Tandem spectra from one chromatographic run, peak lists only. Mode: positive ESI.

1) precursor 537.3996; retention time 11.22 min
123.043 313
129.989 616
132.984 253
158.963 999
162.945 263
183.121 298
197.978 502
200.955 696
221.088 318
226.954 899
230.932 338
299.070 278
347.253 273
349.161 278
471.783 318
498.401 313
535.336 303
537.402 706

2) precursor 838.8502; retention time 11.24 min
173.081 637
175.120 123
178.135 108
179.154 106
200.951 123
226.952 999
270.983 127
294.942 268
362.930 674
363.049 106
365.944 104
430.918 978
431.924 160
498.910 181
566.892 150
567.898 123
685.449 231
702.870 121

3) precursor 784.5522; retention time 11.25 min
106.067 78
122.098 999
123.095 258
124.086 183
146.983 84
184.075 245
200.954 98
226.956 366
310.935 82
336.931 77
404.914 98
551.315 77
604.815 78
607.392 162
663.463 199
664.301 75
664.465 116
685.449 123

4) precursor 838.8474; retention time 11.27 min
135.093 169
158.966 478
173.079 550
174.076 186
175.122 246
178.161 226
226.954 561
227.957 172
283.066 180
294.944 198
362.930 999
430.923 833
431.917 238
495.282 157
498.907 801
566.885 246
685.504 232
728.811 163

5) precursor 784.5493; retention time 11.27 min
106.069 89
107.074 105
122.098 999
123.100 245
158.962 257
184.075 183
198.962 89
226.954 183
294.944 148
310.006 104
406.967 101
534.855 124
608.399 180
663.453 232
664.463 150
665.474 112
685.428 105
782.738 93

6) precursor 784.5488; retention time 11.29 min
118.126 185
122.098 999
123.095 417
184.074 332
200.954 326
226.956 629
247.260 229
268.939 172
273.120 235
311.150 179
338.933 210
345.216 210
391.908 191
531.436 260
607.384 316
608.403 213
663.461 320
686.446 182

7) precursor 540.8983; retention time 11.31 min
129.988 167
135.006 323
158.963 179
185.894 97
197.978 81
200.810 76
200.955 999
207.100 84
226.954 112
254.287 94
256.068 110
266.968 112
270.985 83
271.291 76
282.326 110
288.902 96
538.298 80
538.543 94

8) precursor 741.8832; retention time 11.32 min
158.971 571
200.955 379
226.953 999
259.917 203
265.963 567
268.965 248
270.978 218
293.152 203
336.931 710
362.930 503
381.296 267
403.189 207
404.923 207
448.902 233
469.924 218
472.929 210
537.924 237
671.002 229

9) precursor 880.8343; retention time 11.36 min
148.993 407
158.965 549
217.106 715
226.955 999
265.974 500
270.985 592
336.936 684
362.929 462
404.920 857
420.883 345
430.913 863
469.930 364
472.912 579
473.902 351
478.829 364
566.895 641
608.893 358
864.783 358

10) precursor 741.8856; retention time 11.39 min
158.964 381
184.073 210
199.142 184
200.956 699
226.955 999
227.061 164
265.965 368
270.981 354
336.928 558
362.933 180
366.904 197
401.944 190
404.923 451
502.885 190
579.905 177
674.801 177
718.879 197
739.753 174

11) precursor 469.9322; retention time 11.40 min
129.987 999
142.967 164
158.963 174
200.951 309
220.907 171
221.031 228
226.953 171
228.915 156
240.053 185
243.075 142
249.169 156
266.991 146
268.127 199
269.073 188
312.879 160
330.898 188
426.211 146
438.752 260

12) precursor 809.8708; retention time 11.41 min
134.095 57
135.107 59
150.129 999
151.131 102
158.969 62
184.075 141
226.953 122
265.967 67
294.951 60
333.955 86
336.936 79
362.931 80
401.943 238
404.923 192
472.914 101
473.293 63
473.912 57
474.367 58

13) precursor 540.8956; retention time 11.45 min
109.068 205
115.076 140
135.006 533
158.965 671
198.090 219
198.956 140
198.987 143
200.954 999
203.073 149
209.087 163
226.952 275
270.979 298
294.175 230
407.079 160
430.850 157
492.560 286
497.543 160
522.516 154

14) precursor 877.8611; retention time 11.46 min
135.006 375
158.966 534
193.127 352
217.108 999
226.954 942
228.960 340
265.969 971
336.932 840
362.937 522
385.212 324
401.938 766
404.915 607
430.915 664
469.927 579
472.909 812
537.923 409
540.898 482
566.925 358

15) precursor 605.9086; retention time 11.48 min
129.988 329
198.965 117
200.956 999
226.954 360
264.943 137
265.967 581
268.964 124
282.320 256
288.908 150
298.916 183
336.931 153
345.242 128
383.207 110
413.845 130
434.892 113
471.131 130
482.534 113
603.468 203

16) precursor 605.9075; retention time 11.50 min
159.966 249
172.112 237
200.955 999
226.953 295
249.153 225
265.965 739
268.300 241
268.978 253
282.315 299
300.224 233
310.352 225
372.176 237
404.932 299
467.234 272
583.394 260
603.424 225
603.470 587
603.542 346

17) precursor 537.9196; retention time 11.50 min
129.990 715
158.966 444
182.085 208
197.979 399
200.956 999
226.956 260
241.111 187
242.293 222
249.163 219
254.288 212
265.976 510
267.157 250
277.177 187
375.948 215
438.885 180
497.282 229
518.595 177
520.609 177

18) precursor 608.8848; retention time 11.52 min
123.040 178
135.008 370
158.966 320
200.954 999
226.956 433
249.169 210
254.287 172
270.979 237
282.317 350
283.328 184
336.934 205
379.941 190
382.412 160
438.260 196
538.585 160
555.589 187
576.368 202
606.387 193

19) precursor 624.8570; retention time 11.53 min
150.124 320
216.926 579
218.921 253
226.956 999
227.956 301
250.972 253
282.317 291
298.922 253
300.921 296
311.305 282
353.115 291
360.789 272
362.937 277
366.929 258
434.890 311
492.549 249
614.791 258
622.044 545

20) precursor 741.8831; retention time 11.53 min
108.079 214
135.002 375
158.966 193
200.953 649
216.932 214
226.954 999
227.958 207
265.967 599
333.954 200
336.934 328
362.930 235
373.087 225
381.306 296
401.937 260
402.962 214
404.920 396
498.916 203
566.876 214

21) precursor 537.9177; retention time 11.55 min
90.979 261
125.020 298
129.989 999
158.970 455
162.953 246
193.080 366
197.975 466
200.953 539
223.131 366
226.960 335
255.158 340
265.972 398
280.920 293
303.311 282
352.135 303
369.218 345
535.471 267
536.344 398

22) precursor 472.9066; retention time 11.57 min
102.091 277
129.990 445
130.991 223
135.003 999
151.831 292
200.067 311
200.954 455
201.971 267
222.121 237
226.949 583
227.949 267
265.967 326
266.965 282
268.968 317
296.148 282
331.268 287
425.328 297
471.337 371

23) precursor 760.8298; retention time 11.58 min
158.967 268
200.958 304
216.933 215
226.955 999
230.930 173
336.934 274
352.902 319
353.911 173
354.904 295
363.948 182
407.887 173
420.878 346
469.918 209
622.483 167
647.502 167
751.841 164
757.674 176
758.571 182

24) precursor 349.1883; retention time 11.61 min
123.912 94
246.868 124
264.143 118
292.243 94
329.163 109
347.093 66
347.141 142
349.185 999

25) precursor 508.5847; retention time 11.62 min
107.010 111
136.006 107
150.132 155
158.969 102
165.957 100
227.255 102
242.287 113
243.289 109
282.319 102
286.306 129
310.932 102
314.903 111
319.141 119
337.162 115
373.160 109
390.853 123
443.735 129
508.588 999

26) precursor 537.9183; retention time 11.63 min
90.978 285
129.988 375
130.993 214
158.965 464
173.019 245
186.136 312
197.975 223
200.955 999
221.973 214
235.129 250
254.249 290
255.075 303
265.968 477
269.301 214
283.317 277
479.187 214
535.320 263
535.366 219

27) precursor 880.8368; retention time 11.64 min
150.131 398
158.961 472
217.108 655
226.955 999
227.955 419
294.945 419
336.936 668
401.933 513
430.926 621
474.947 898
537.909 506
540.933 398
542.923 486
608.886 891
673.897 466
676.868 580
744.861 770
778.279 439

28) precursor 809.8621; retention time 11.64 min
132.865 401
134.095 180
150.129 999
151.130 289
158.967 229
197.972 164
226.958 198
264.277 226
294.944 185
336.929 437
362.930 172
401.934 302
404.920 245
430.920 260
469.939 245
472.914 234
570.875 182
806.606 198

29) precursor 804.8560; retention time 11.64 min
143.155 354
226.956 999
247.053 323
259.939 335
294.942 440
338.984 490
430.918 596
463.889 354
465.223 360
466.847 348
481.193 366
508.618 335
601.042 335
605.911 341
656.640 335
690.834 329
747.536 354
749.289 329

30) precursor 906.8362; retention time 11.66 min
158.966 186
226.952 512
247.156 123
285.001 112
352.898 100
362.933 507
364.934 109
430.919 999
431.930 130
476.216 103
482.363 101
498.910 559
558.557 101
566.898 273
634.871 129
770.841 96
779.751 100
864.800 101

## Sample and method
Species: Homo sapiens
Acquired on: maXis
Material: sputum
Extract: ethyl acetate then methanol
Clinical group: cystic fibrosis
Method: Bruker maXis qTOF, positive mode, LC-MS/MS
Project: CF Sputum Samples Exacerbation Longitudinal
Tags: cystic fibrosis, sputum
Accession: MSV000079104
